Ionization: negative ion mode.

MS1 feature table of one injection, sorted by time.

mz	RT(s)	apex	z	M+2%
452.963	104	2.1e1	-	-
1140.014	104	1.6e1	-	-
721.061	104	1.6e1	-	-
1167.962	104	1.2e1	-	-
660.799	104	1.1e1	-	-
920.870	104	9.7e0	-	-
688.017	104	2.4e1	-	-
134.978	104	1.7e1	-	-
1534.074	104	8.1e0	-	-
359.623	105	7.2e1	-	-
767.971	105	6.0e1	-	-
565.050	105	3.1e1	-	-
183.020	105	2.2e1	-	-
101.029	105	1.4e1	-	-
422.041	105	1.1e1	-	-
226.882	105	2.1e1	-	-
400.002	106	2.8e1	-	-
546.873	106	1.9e1	-	-
137.011	106	4.6e1	-	-
970.200	106	2.6e1	-	-
914.263	106	1.3e1	-	-
152.898	107	2.5e1	-	-
913.276	107	2.2e1	-	-
524.939	107	1.2e1	-	-
184.877	107	7.3e0	-	-
115.929	107	5.8e0	-	-
620.039	107	1.8e1	-	-
631.180	108	3.5e1	-	-
128.038	108	2.9e1	-	-
126.951	108	9.1e0	-	-
102.057	109	1.6e1	-	-
188.061	109	2.9e1	-	-
120.998	110	1.5e1	-	-
341.106	111	1.9e1	-	-
331.957	111	1.4e1	-	-
102.953	111	1.3e1	-	-
338.042	111	8.1e0	-	-
579.033	111	7.1e0	-	-
352.016	112	3.9e1	-	-
1177.371	112	1.1e1	-	-
